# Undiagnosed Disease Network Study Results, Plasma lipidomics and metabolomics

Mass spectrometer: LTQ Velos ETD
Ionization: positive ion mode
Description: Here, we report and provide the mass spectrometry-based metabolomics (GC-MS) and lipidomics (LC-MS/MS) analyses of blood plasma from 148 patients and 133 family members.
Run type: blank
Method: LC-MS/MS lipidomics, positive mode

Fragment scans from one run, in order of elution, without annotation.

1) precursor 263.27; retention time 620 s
132.1066 ... 1000
245.1654 ... 222

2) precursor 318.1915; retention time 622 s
301.1600 ... 1000
157.0625 ... 370
99.0600 ... 195
97.0844 ... 140
283.1404 ... 102
300.2553 ... 90
113.0947 ... 88
115.0765 ... 86
169.0670 ... 84
243.1660 ... 74
109.1350 ... 66
101.1335 ... 63
125.0718 ... 59
155.0883 ... 47
127.1300 ... 46
95.0694 ... 42
141.0704 ... 42

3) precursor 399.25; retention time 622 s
299.1208 ... 1000
199.0411 ... 153
381.2803 ... 83

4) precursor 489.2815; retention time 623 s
471.2832 ... 1000
480.8717 ... 534
472.3296 ... 367
429.2830 ... 212
431.3655 ... 140
359.2787 ... 92
443.2505 ... 90
454.3629 ... 90
453.4001 ... 78
317.1761 ... 66
226.9306 ... 64
415.2314 ... 63
445.2835 ... 62
401.2180 ... 59
413.3928 ... 54
373.3178 ... 52
412.3191 ... 51
255.1307 ... 50

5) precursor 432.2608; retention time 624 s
415.3583 ... 1000
416.2853 ... 754
313.3689 ... 161
373.1623 ... 154
375.2003 ... 121
397.4251 ... 116
321.0308 ... 115
414.4591 ... 108
387.2164 ... 90
424.8228 ... 88
398.2602 ... 78
322.9337 ... 71
275.1111 ... 67
205.2085 ... 60
123.1332 ... 59
283.2994 ... 53
311.3064 ... 44
356.2852 ... 44

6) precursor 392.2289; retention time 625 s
375.2150 ... 1000
374.3258 ... 911
357.2593 ... 328
113.1215 ... 323
148.9840 ... 280
280.2592 ... 236
279.1281 ... 222
157.1848 ... 182
97.0687 ... 182
150.1059 ... 178
99.1151 ... 168
167.1188 ... 154
262.2227 ... 139
115.1056 ... 132
373.3720 ... 112
101.0664 ... 103
332.3488 ... 101
123.1194 ... 88

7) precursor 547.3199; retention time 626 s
529.4056 ... 1000
530.3327 ... 575
487.2621 ... 311
417.2093 ... 301
489.3103 ... 154
512.3297 ... 149
459.3077 ... 131
528.5635 ... 127
511.2250 ... 114
485.4769 ... 83
538.9615 ... 82
471.3551 ... 82
503.5405 ... 81
359.3718 ... 81
361.3505 ... 70
375.2949 ... 68
415.3315 ... 66
447.4012 ... 64

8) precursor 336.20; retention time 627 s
318.2637 ... 1000
319.2612 ... 377
301.1786 ... 180
300.1385 ... 119
276.1707 ... 111
115.1242 ... 101
277.2066 ... 99
278.2931 ... 99
248.2891 ... 90
101.1266 ... 84
290.3314 ... 81
222.1540 ... 67
294.3043 ... 66
99.1371 ... 65
137.1420 ... 62
285.2474 ... 61
292.1676 ... 55
113.0906 ... 49

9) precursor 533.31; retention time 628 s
515.2867 ... 1000
524.8856 ... 492
516.2865 ... 375
473.1774 ... 314
475.1714 ... 260
497.3496 ... 181
403.1909 ... 172
445.2843 ... 166
498.2694 ... 153
489.2397 ... 105
473.9523 ... 81
459.2820 ... 78
433.3651 ... 77
343.1855 ... 76
289.2109 ... 72
456.5141 ... 70
487.4164 ... 68
471.3966 ... 64

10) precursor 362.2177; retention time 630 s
345.1601 ... 1000
344.1984 ... 312
157.0546 ... 131
101.1094 ... 123
113.1047 ... 120
99.0335 ... 116
123.1172 ... 96
327.2165 ... 84
115.0823 ... 72
232.1641 ... 72
302.1789 ... 69
111.1196 ... 49
171.0176 ... 48
295.1968 ... 47
316.7528 ... 44

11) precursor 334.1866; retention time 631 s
317.1823 ... 1000
316.2444 ... 600
97.0706 ... 272
109.1498 ... 247
157.0312 ... 238
101.0003 ... 224
169.1059 ... 219
171.1749 ... 218
113.0794 ... 205
204.1945 ... 199
115.1047 ... 152
123.0702 ... 126
274.1685 ... 125
167.1535 ... 107
299.3514 ... 95
215.1935 ... 92
149.0785 ... 86
201.2034 ... 81

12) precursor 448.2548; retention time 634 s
431.2261 ... 1000
430.4358 ... 521
413.2854 ... 305
318.2491 ... 279
141.1069 ... 267
169.1504 ... 266
290.2044 ... 237
99.0865 ... 181
157.0869 ... 164
113.0757 ... 163
123.0719 ... 159
109.0543 ... 148
371.2707 ... 126
115.0931 ... 125
388.3043 ... 125
97.0494 ... 119
204.1464 ... 114
111.0329 ... 110

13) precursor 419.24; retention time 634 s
360.8395 ... 1000
109.1008 ... 52
123.0807 ... 48
401.3088 ... 46
363.1650 ... 41
359.8285 ... 41

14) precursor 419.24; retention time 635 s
401.2781 ... 1000
402.1718 ... 263
383.3200 ... 205
363.2225 ... 196
361.2347 ... 191
359.1335 ... 171
373.2563 ... 126
331.2721 ... 110
275.1299 ... 88
329.3149 ... 67
247.1598 ... 63
191.0785 ... 59
123.1608 ... 57
195.2329 ... 56
293.2101 ... 51
277.1410 ... 49
356.2841 ... 49
375.1562 ... 46

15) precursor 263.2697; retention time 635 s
132.1384 ... 1000
104.9923 ... 68
245.1538 ... 54

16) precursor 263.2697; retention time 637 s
132.1278 ... 1000
245.1786 ... 242

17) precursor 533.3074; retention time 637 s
515.4236 ... 1000
524.7774 ... 511
516.3704 ... 404
473.2063 ... 310
403.3100 ... 252
475.2372 ... 213
498.3399 ... 185
497.4787 ... 141
445.4415 ... 125
514.5049 ... 123
525.5081 ... 92
457.3314 ... 87
255.1440 ... 85
343.2346 ... 81
527.7048 ... 78
471.4151 ... 74
459.3170 ... 73
474.0663 ... 72

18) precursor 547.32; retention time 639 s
529.4951 ... 1000
530.2956 ... 697
487.2288 ... 309
489.2244 ... 308
417.2054 ... 297
528.8915 ... 288
511.4234 ... 166
512.2116 ... 149
459.3239 ... 145
538.5261 ... 94
503.2397 ... 93
473.2029 ... 90
485.3575 ... 88
471.3661 ... 86
447.2359 ... 75
435.2240 ... 68
501.3494 ... 66
287.2334 ... 65

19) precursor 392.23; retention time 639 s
375.2527 ... 1000
113.0472 ... 455
149.0109 ... 449
280.1779 ... 428
357.2424 ... 352
373.7196 ... 310
157.1184 ... 279
99.0886 ... 260
279.2207 ... 236
332.3085 ... 219
150.0506 ... 208
356.2954 ... 195
262.2161 ... 186
167.0833 ... 167
115.0879 ... 166
123.1434 ... 152
111.0787 ... 141
334.1317 ... 127

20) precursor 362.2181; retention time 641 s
345.1985 ... 1000
344.3381 ... 341
99.0792 ... 213
157.1382 ... 138
123.1230 ... 132
327.2289 ... 110
115.0352 ... 88
302.1782 ... 77
111.1046 ... 73
181.2057 ... 59
141.1490 ... 56
303.2978 ... 49
326.3463 ... 42
287.2285 ... 40

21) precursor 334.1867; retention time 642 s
317.2037 ... 1000
316.2634 ... 482
171.0847 ... 384
169.1892 ... 305
113.0637 ... 259
157.0952 ... 245
167.0812 ... 242
97.1268 ... 189
115.1471 ... 184
299.2697 ... 168
149.0768 ... 137
274.3201 ... 135
109.1069 ... 134
153.1302 ... 117
131.1764 ... 112
123.1035 ... 96
141.1477 ... 95
257.1513 ... 91

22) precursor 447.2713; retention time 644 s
431.2273 ... 1000
430.3309 ... 521
318.1910 ... 435
413.2781 ... 276
169.1723 ... 255
115.1488 ... 179
99.1276 ... 175
157.0337 ... 167
290.1649 ... 146
289.2020 ... 136
141.1606 ... 132
388.1781 ... 130
113.0872 ... 124
429.3284 ... 121
123.1058 ... 105
371.2425 ... 99
381.2149 ... 92
109.1224 ... 92

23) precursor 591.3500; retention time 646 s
573.4167 ... 1000
574.3749 ... 553
461.2732 ... 317
531.3719 ... 288
533.1443 ... 273
547.2545 ... 197
572.4826 ... 138
503.4511 ... 132
556.3865 ... 130
403.2136 ... 130
555.3444 ... 104
477.0839 ... 99
491.2615 ... 85
515.3276 ... 82
405.2648 ... 81
545.5773 ... 76
529.4604 ... 74
517.3380 ... 73

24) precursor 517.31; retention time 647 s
499.3164 ... 1000
500.2135 ... 632
457.2826 ... 437
459.3191 ... 293
387.3046 ... 258
482.3228 ... 207
429.2546 ... 167
473.2344 ... 156
385.2570 ... 151
481.1624 ... 150
329.1056 ... 146
443.3000 ... 145
327.0298 ... 134
441.2474 ... 131
313.2108 ... 124
471.3694 ... 112
417.1977 ... 103
300.2340 ... 101

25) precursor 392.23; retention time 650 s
375.1753 ... 1000
374.2689 ... 725
148.9936 ... 532
280.2129 ... 329
113.0380 ... 326
150.0574 ... 296
357.2186 ... 231
99.0713 ... 226
279.1194 ... 218
97.1241 ... 194
157.1111 ... 163
123.1567 ... 156
334.3253 ... 141
262.1941 ... 133
332.2103 ... 132
346.2693 ... 128
101.1353 ... 115
356.1542 ... 106

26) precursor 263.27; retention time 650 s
132.1385 ... 1000
104.9923 ... 81
245.1535 ... 59

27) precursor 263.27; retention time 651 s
132.1325 ... 1000
245.1321 ... 210

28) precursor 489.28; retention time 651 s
471.3671 ... 1000
472.3578 ... 566
480.9058 ... 392
429.3196 ... 159
431.2809 ... 151
445.2958 ... 129
359.1216 ... 125
443.3224 ... 119
453.4100 ... 110
401.2892 ... 105
433.3761 ... 87
454.3702 ... 80
413.3268 ... 79
385.3401 ... 76
375.3669 ... 69
415.2693 ... 68
387.3811 ... 66
377.2746 ... 66

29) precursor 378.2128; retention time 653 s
360.1722 ... 1000
361.2560 ... 777
99.0304 ... 506
248.1726 ... 444
157.1243 ... 443
141.1444 ... 353
101.0690 ... 281
115.1237 ... 272
113.1449 ... 240
111.1199 ... 235
123.1192 ... 224
342.4202 ... 166
343.2817 ... 152
139.1765 ... 150
318.2662 ... 139
142.1712 ... 111
195.0246 ... 107
121.0796 ... 101

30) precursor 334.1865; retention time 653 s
317.1909 ... 1000
316.1692 ... 822
167.1960 ... 311
149.0566 ... 258
99.1068 ... 238
171.1404 ... 217
109.1411 ... 216
157.0867 ... 198
274.2702 ... 198
101.0741 ... 175
169.1394 ... 154
113.0817 ... 141
187.0352 ... 132
299.2295 ... 115
111.0672 ... 109
204.2584 ... 105
257.3202 ... 95
95.0774 ... 94

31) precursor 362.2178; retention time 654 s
345.1378 ... 1000
344.2833 ... 251
99.1078 ... 195
113.0710 ... 189
157.0414 ... 120
111.1141 ... 114
327.1034 ... 95
115.1454 ... 89
139.0559 ... 65
260.1801 ... 59
123.1255 ... 58
299.1816 ... 58
232.1367 ... 56
181.1245 ... 50
302.1508 ... 49
303.1219 ... 47
285.1688 ... 46
215.1387 ... 45

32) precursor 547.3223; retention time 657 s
529.2557 ... 1000
530.3326 ... 783
487.3213 ... 309
417.2575 ... 286
489.1957 ... 268
512.3425 ... 193
459.2865 ... 135
503.3138 ... 131
511.3712 ... 129
433.3163 ... 95
485.4438 ... 94
473.2933 ... 81
447.3390 ... 76
471.3579 ... 75
538.8406 ... 71
347.2292 ... 64
501.3878 ... 64
343.2430 ... 59

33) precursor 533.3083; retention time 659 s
515.2866 ... 1000
524.8217 ... 517
516.2567 ... 361
473.1944 ... 334
475.2988 ... 262
403.2732 ... 190
489.0970 ... 161
497.2455 ... 147
498.2875 ... 113
445.1714 ... 112
487.3737 ... 101
474.0777 ... 93
459.2428 ... 83
343.2537 ... 82
433.2433 ... 75
287.2200 ... 66
457.2730 ... 63
471.3934 ... 60

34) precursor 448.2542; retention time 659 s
431.2934 ... 1000
448.2518 ... 776
430.4184 ... 408
318.1772 ... 362
413.2711 ... 249
141.0899 ... 235
169.1446 ... 218
290.1163 ... 168
115.0663 ... 168
99.0333 ... 161
289.1062 ... 145
156.9763 ... 133
403.2719 ... 129
123.0337 ... 121
113.0912 ... 112
97.0893 ... 95
388.0594 ... 91
142.1133 ... 82

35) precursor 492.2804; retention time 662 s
475.3070 ... 1000
474.4088 ... 922
362.2337 ... 441
457.2652 ... 363
432.3047 ... 290
123.1273 ... 285
157.1381 ... 232
473.3996 ... 216
434.4982 ... 177
447.3619 ... 173
456.4604 ... 161
113.1005 ... 156
125.1255 ... 122
248.2274 ... 117
115.0959 ... 113
483.7916 ... 102
425.2369 ... 97
404.4699 ... 94

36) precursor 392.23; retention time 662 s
375.1418 ... 1000
374.2180 ... 762
280.2892 ... 710
149.0634 ... 683
113.0751 ... 532
357.1515 ... 408
279.2502 ... 342
150.0839 ... 229
167.1463 ... 195
157.0949 ... 185
99.0425 ... 179
97.0994 ... 178
333.0875 ... 174
115.1396 ... 170
261.2638 ... 157
127.0755 ... 157
111.1386 ... 156
329.2616 ... 149

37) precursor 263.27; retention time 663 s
132.1385 ... 1000
104.9923 ... 89
245.1537 ... 62

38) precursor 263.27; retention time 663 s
132.1010 ... 1000
245.1518 ... 247

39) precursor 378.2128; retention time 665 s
361.1775 ... 1000
360.2526 ... 829
99.0634 ... 593
112.9869 ... 484
157.0834 ... 464
248.2075 ... 368
115.0367 ... 364
97.0932 ... 347
123.0594 ... 310
141.0845 ... 266
101.1164 ... 262
318.1856 ... 195
343.1960 ... 141
154.9945 ... 137
95.1058 ... 129
171.0762 ... 117
120.9757 ... 104
315.1151 ... 101

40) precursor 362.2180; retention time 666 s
345.2979 ... 1000
344.3898 ... 396
99.0875 ... 265
113.1085 ... 179
97.0578 ... 148
327.1435 ... 144
157.0530 ... 126
101.1326 ... 117
123.0542 ... 114
302.0977 ... 96
326.2137 ... 73
141.0422 ... 69
295.2560 ... 62
232.1428 ... 61
111.1191 ... 61
132.1378 ... 56
95.1204 ... 51
181.1544 ... 49

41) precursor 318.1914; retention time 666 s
301.1824 ... 1000
157.0666 ... 342
99.1147 ... 170
97.0638 ... 139
300.3225 ... 115
113.0416 ... 110
283.1115 ... 101
169.1451 ... 91
243.1568 ... 73
115.1556 ... 72
109.1167 ... 65
183.0779 ... 48
111.0893 ... 45
155.1251 ... 45

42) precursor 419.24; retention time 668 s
401.2573 ... 1000
402.1487 ... 331
363.1498 ... 307
195.1228 ... 165
359.2510 ... 126
361.1668 ... 121
331.1795 ... 116
383.3465 ... 105
275.1853 ... 98
375.2090 ... 85
289.1968 ... 77
127.1213 ... 73
123.1092 ... 72
373.1844 ... 63
345.1901 ... 60
384.2188 ... 58
133.0538 ... 53
391.3929 ... 42

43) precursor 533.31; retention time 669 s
515.4398 ... 1000
524.8558 ... 571
516.2729 ... 418
473.1284 ... 381
403.1474 ... 344
475.1836 ... 340
514.6951 ... 221
498.3415 ... 191
445.2995 ... 191
497.3582 ... 160
473.9803 ... 154
487.4133 ... 138
459.2860 ... 118
521.9018 ... 103
471.3246 ... 99
343.2862 ... 90
345.1116 ... 87
401.1800 ... 83

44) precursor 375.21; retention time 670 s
357.2483 ... 1000
358.2260 ... 562
315.1659 ... 196
339.3431 ... 119
347.4001 ... 113
340.2488 ... 112
317.2182 ... 108
329.3118 ... 101
287.1926 ... 100
333.2057 ... 82
255.2710 ... 80
256.3073 ... 71
123.1636 ... 70
273.0797 ... 66
221.2038 ... 58
151.1616 ... 57
193.2231 ... 54
319.2605 ... 53

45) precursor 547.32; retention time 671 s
529.4894 ... 1000
530.3696 ... 530
528.7085 ... 272
487.3100 ... 239
417.3154 ... 229
489.2270 ... 189
512.3332 ... 117
503.3884 ... 106
538.7173 ... 102
501.4281 ... 100
511.4582 ... 95
473.3218 ... 82
459.4073 ... 75
427.3434 ... 73
289.1518 ... 72
443.3364 ... 67
536.2189 ... 65
403.2606 ... 63

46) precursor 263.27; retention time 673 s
132.1385 ... 1000
104.9923 ... 81
245.1539 ... 59

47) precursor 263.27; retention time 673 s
132.0863 ... 1000
245.1565 ... 226

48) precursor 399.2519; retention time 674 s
199.0733 ... 1000
299.1624 ... 206
143.0106 ... 201
101.0960 ... 128
98.9841 ... 77
267.1205 ... 69
123.0419 ... 55
124.9997 ... 55
381.3139 ... 49
243.0994 ... 44

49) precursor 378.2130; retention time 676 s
360.3391 ... 1000
361.2276 ... 897
99.0667 ... 869
157.1178 ... 722
115.1392 ... 717
97.0372 ... 683
113.0982 ... 665
123.0578 ... 592
248.2405 ... 433
101.1378 ... 421
318.1468 ... 379
342.4191 ... 337
343.2661 ... 313
231.1505 ... 308
111.1197 ... 271
327.2382 ... 271
320.3734 ... 210
350.3513 ... 193

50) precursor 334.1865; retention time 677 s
317.2192 ... 1000
316.2277 ... 996
299.1705 ... 425
171.1090 ... 335
169.1732 ... 239
113.0402 ... 213
101.0684 ... 206
167.0963 ... 199
204.2451 ... 179
109.0670 ... 173
257.2973 ... 170
123.1362 ... 165
274.2874 ... 146
111.0997 ... 143
131.1548 ... 139
267.0859 ... 135
260.1573 ... 127
164.1839 ... 121

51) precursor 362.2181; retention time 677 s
345.1704 ... 1000
362.2233 ... 867
344.2579 ... 318
99.0604 ... 218
157.1249 ... 137
113.1300 ... 135
327.1930 ... 105
115.1454 ... 90
123.1577 ... 89
101.1195 ... 61
232.2285 ... 58
285.1323 ... 57
302.2198 ... 56
151.0560 ... 51
343.3138 ... 48
287.1457 ... 47
215.0222 ... 41

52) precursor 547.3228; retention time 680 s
529.4846 ... 1000
530.3741 ... 457
417.3240 ... 235
489.3205 ... 228
487.3413 ... 217
528.7244 ... 165
459.3322 ... 149
512.3268 ... 142
511.3521 ... 122
471.4772 ... 90
357.4289 ... 89
503.4857 ... 83
501.4374 ... 71
473.3471 ... 68
255.1898 ... 67
431.2172 ... 66
538.6891 ... 61
303.2126 ... 56

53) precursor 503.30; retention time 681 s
503.3005 ... 1000
133.0858 ... 521
123.0808 ... 436
255.1215 ... 376
311.1853 ... 300
181.0836 ... 295
123.0421 ... 291
253.1440 ... 266
197.0213 ... 205
107.0854 ... 202
197.9747 ... 189
429.2484 ... 187
447.4353 ... 182
175.1222 ... 172
331.3266 ... 171

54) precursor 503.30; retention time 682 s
485.3135 ... 1000
486.3368 ... 679
415.2302 ... 193
445.2166 ... 164
443.2630 ... 145
459.3971 ... 127
468.3296 ... 112
373.2516 ... 108
467.2464 ... 91
457.4433 ... 90
371.2650 ... 76
494.8866 ... 73
401.3379 ... 71
299.1255 ... 62
427.3970 ... 61
281.0660 ... 59
345.2834 ... 57
399.2153 ... 56

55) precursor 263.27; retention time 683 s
132.1384 ... 1000
104.9923 ... 80
245.1539 ... 74

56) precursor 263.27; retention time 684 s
132.1703 ... 1000
245.1893 ... 232

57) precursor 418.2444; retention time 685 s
401.3589 ... 1000
402.2818 ... 305
363.2740 ... 218
359.1682 ... 206
383.2149 ... 157
400.6832 ... 118
275.2040 ... 117
361.1262 ... 114
373.2861 ... 99
375.1856 ... 98
331.2837 ... 90
384.2429 ... 89
195.1480 ... 88
289.2118 ... 66
127.1535 ... 65
249.1905 ... 60
342.2255 ... 59
305.1550 ... 58

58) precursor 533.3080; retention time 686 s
515.4066 ... 1000
524.8451 ... 685
516.3101 ... 450
473.2872 ... 388
403.1943 ... 219
475.3195 ... 217
498.3470 ... 202
445.2801 ... 164
514.6588 ... 161
497.3118 ... 141
457.3772 ... 109
343.1570 ... 98
521.8252 ... 97
487.4637 ... 95
459.2594 ... 91
347.2045 ... 86
345.2993 ... 83
401.2601 ... 77

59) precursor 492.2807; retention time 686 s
474.3709 ... 1000
475.2494 ... 990
362.3042 ... 517
432.3356 ... 352
473.4971 ... 350
457.2329 ... 303
157.0827 ... 216
123.0928 ... 187
456.2581 ... 156
434.3367 ... 138
425.3115 ... 128
483.4325 ... 127
139.1523 ... 117
115.0778 ... 116
248.2661 ... 104
431.3893 ... 101
417.2736 ... 95
415.3269 ... 92

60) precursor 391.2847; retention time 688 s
149.0243 ... 1000
280.1504 ... 958
149.9893 ... 520
279.1708 ... 510
113.1087 ... 401
375.1743 ... 225
167.0002 ... 184
374.2876 ... 162
262.1401 ... 150
168.0879 ... 118
261.1651 ... 99
357.3002 ... 55
157.0470 ... 47
332.3365 ... 44

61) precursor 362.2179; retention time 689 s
345.1718 ... 1000
344.2229 ... 256
99.0234 ... 135
157.1402 ... 131
113.0768 ... 118
327.3112 ... 105
97.1325 ... 94
115.1181 ... 84
101.1413 ... 71
139.1224 ... 64
141.1718 ... 63
111.1378 ... 52
181.2087 ... 48
318.3228 ... 43
317.1447 ... 40

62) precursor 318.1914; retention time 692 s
301.1986 ... 1000
157.0475 ... 317
99.0929 ... 197
97.0485 ... 123
283.2522 ... 101
169.1077 ... 95
113.0800 ... 81
115.1428 ... 65
243.0826 ... 54
109.1380 ... 52
101.0849 ... 49
123.0550 ... 48
183.1603 ... 45
111.1267 ... 43
143.1391 ... 42
171.1234 ... 42

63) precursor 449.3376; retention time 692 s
431.3412 ... 1000
389.1799 ... 237
432.2246 ... 232
391.3689 ... 131
430.7077 ... 129
335.1683 ... 111
361.3425 ... 111
319.2243 ... 103
403.4207 ... 96
414.2498 ... 94
413.3207 ... 87
349.2170 ... 64
295.2001 ... 52
331.3844 ... 45
291.3580 ... 44
305.1280 ... 43
390.3515 ... 43
249.2497 ... 43

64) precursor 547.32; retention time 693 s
529.3149 ... 1000
530.3860 ... 547
417.0926 ... 313
487.1988 ... 240
489.2355 ... 200
459.2866 ... 187
512.3533 ... 168
503.3138 ... 135
511.4381 ... 120
473.4354 ... 103
501.4595 ... 101
471.3345 ... 87
123.0978 ... 85
447.4218 ... 74
431.2394 ... 68
485.5262 ... 68
374.1782 ... 67
415.2960 ... 65

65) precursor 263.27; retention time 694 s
132.1385 ... 1000
104.9924 ... 87
245.1536 ... 62

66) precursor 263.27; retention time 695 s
132.1291 ... 1000
245.1980 ... 248

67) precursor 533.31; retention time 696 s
515.3286 ... 1000
524.7341 ... 643
516.2980 ... 482
475.2893 ... 311
473.1376 ... 295
403.2866 ... 273
445.2752 ... 242
498.2437 ... 165
497.4099 ... 149
457.2290 ... 133
489.3664 ... 127
459.2684 ... 108
433.3117 ... 105
487.4817 ... 102
525.4192 ... 100
343.2507 ... 92
514.4383 ... 87
419.2919 ... 83

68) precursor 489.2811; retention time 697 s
471.3714 ... 1000
377.1305 ... 828
480.8420 ... 694
317.1572 ... 603
472.2795 ... 435
453.4264 ... 153
429.4495 ... 146
359.1700 ... 134
431.3106 ... 128
335.3045 ... 126
401.1776 ... 100
445.3562 ... 92
443.4222 ... 88
470.4218 ... 84
454.3032 ... 70
265.1405 ... 66
447.3221 ... 64
283.1687 ... 64

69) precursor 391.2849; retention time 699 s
149.0030 ... 1000
280.1132 ... 862
279.0586 ... 494
149.9818 ... 461
113.0784 ... 383
166.9913 ... 222
114.1548 ... 177
262.1526 ... 175
375.1652 ... 158
374.2422 ... 118
261.1870 ... 110
168.0463 ... 67
357.2049 ... 59
157.0743 ... 46

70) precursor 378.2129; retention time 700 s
360.3138 ... 1000
361.2603 ... 806
99.1237 ... 687
115.0398 ... 464
97.1022 ... 437
157.1375 ... 417
248.2106 ... 401
318.1992 ... 394
111.0947 ... 369
141.0809 ... 365
123.0784 ... 329
113.0992 ... 284
343.1477 ... 208
109.1457 ... 187
155.1437 ... 163
95.1243 ... 152
231.2132 ... 141
171.1977 ... 141

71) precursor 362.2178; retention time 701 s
345.1613 ... 1000
344.2738 ... 251
99.0925 ... 175
113.0923 ... 158
157.0177 ... 151
115.0777 ... 124
327.2390 ... 119
302.2246 ... 90
101.0587 ... 76
111.1302 ... 73
326.2128 ... 63
123.1337 ... 56
232.2540 ... 56
285.3256 ... 53
181.1830 ... 48
132.9612 ... 42
139.1150 ... 40

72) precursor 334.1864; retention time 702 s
317.1371 ... 1000
316.2205 ... 616
101.0861 ... 349
169.1521 ... 320
97.1093 ... 282
171.0977 ... 253
149.0858 ... 235
299.2260 ... 221
99.1224 ... 196
274.1263 ... 180
167.0556 ... 146
113.1326 ... 135
110.9112 ... 121
141.1176 ... 109
131.0551 ... 109
306.1446 ... 103
215.1871 ... 100
257.0157 ... 95

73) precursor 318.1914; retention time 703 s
301.0787 ... 1000
157.0826 ... 365
99.0604 ... 159
97.0570 ... 120
169.1103 ... 103
283.1550 ... 99
113.0703 ... 92
243.1273 ... 67
109.0854 ... 66
123.1502 ... 57
101.0365 ... 57
115.0846 ... 57
127.1044 ... 53
125.0683 ... 42
155.0358 ... 42

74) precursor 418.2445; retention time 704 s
401.2998 ... 1000
402.2335 ... 303
363.1617 ... 241
383.2956 ... 175
361.1400 ... 124
275.0022 ... 121
195.1376 ... 117
359.3011 ... 117
331.3522 ... 94
375.0963 ... 92
293.2342 ... 86
373.3304 ... 77
317.3208 ... 77
319.2047 ... 72
384.3223 ... 63
391.2400 ... 60
345.2151 ... 59
304.8022 ... 56
